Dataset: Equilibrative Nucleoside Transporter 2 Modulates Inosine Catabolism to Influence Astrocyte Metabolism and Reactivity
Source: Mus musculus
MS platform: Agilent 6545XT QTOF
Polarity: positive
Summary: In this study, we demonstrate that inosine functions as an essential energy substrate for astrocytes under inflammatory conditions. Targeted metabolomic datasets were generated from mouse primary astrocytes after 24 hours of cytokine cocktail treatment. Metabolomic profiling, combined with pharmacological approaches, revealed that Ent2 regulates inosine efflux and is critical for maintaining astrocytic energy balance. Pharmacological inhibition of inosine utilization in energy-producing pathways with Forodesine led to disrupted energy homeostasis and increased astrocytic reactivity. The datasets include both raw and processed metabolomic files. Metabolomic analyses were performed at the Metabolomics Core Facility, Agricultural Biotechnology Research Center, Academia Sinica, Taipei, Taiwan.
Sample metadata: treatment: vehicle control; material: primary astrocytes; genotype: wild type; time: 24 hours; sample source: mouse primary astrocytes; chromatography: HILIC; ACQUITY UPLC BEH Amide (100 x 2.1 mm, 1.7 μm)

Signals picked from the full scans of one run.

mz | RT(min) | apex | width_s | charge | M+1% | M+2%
139.032 | 2.19 | 3.7e2 | 3 | - | - | -
179.079 | 2.19 | 3.7e2 | 2 | - | - | -
211.133 | 2.19 | 3.3e2 | 15 | - | - | -
82.914 | 2.19 | 2.8e2 | 4 | - | - | -
107.049 | 2.20 | 1.3e3 | 7 | - | - | -
102.055 | 2.20 | 1.2e3 | 6 | - | - | -
79.054 | 2.20 | 1.1e3 | 8 | - | - | -
70.065 | 2.20 | 1.1e3 | 28 | - | - | -
93.070 | 2.20 | 1.0e3 | 21 | - | - | -
242.131 | 2.20 | 5.5e2 | 6 | - | - | -
239.046 | 2.20 | 4.7e2 | 6 | - | - | -
210.050 | 2.20 | 4.6e2 | 6 | - | - | -
86.006 | 2.20 | 4.4e2 | 2 | - | - | -
121.064 | 2.20 | 4.2e2 | 14 | - | - | -
110.035 | 2.21 | 1.2e3 | 10 | - | - | -
57.034 | 2.21 | 5.2e2 | 5 | - | - | -
89.042 | 2.21 | 5.1e2 | 8 | - | - | -
149.059 | 2.21 | 4.4e2 | 5 | - | - | -
216.116 | 2.22 | 1.3e3 | 7 | - | - | -
131.049 | 2.22 | 9.9e2 | 6 | - | - | -
239.186 | 2.22 | 5.9e2 | 8 | - | - | -
169.061 | 2.22 | 3.1e2 | 4 | - | - | -
156.048 | 2.23 | 7.1e2 | 6 | - | - | -
137.097 | 2.23 | 6.5e2 | 32 | - | - | -
138.050 | 2.23 | 3.6e2 | 5 | - | - | -
257.067 | 2.23 | 3.4e2 | 10 | - | - | -
288.288 | 2.23 | 3.4e2 | 3 | - | - | -
200.094 | 2.24 | 1.3e3 | 10 | - | - | -
303.010 | 2.24 | 5.9e2 | 5 | - | - | -
130.065 | 2.24 | 5.5e2 | 6 | - | - | -
372.007 | 2.24 | 4.9e2 | 4 | - | - | -
118.066 | 2.24 | 4.7e2 | 8 | - | - | -
235.019 | 2.24 | 4.5e2 | 5 | - | - | -
276.174 | 2.24 | 3.3e2 | 4 | - | - | -
132.080 | 2.24 | 1.2e3 | 8 | - | - | -
146.060 | 2.24 | 9.6e2 | 8 | - | - | -
297.154 | 2.24 | 4.6e2 | 6 | - | - | -
133.084 | 2.24 | 3.3e2 | 4 | - | - | -
168.065 | 2.25 | 1.1e3 | 6 | - | - | -
227.095 | 2.25 | 6.3e2 | 5 | - | - | -
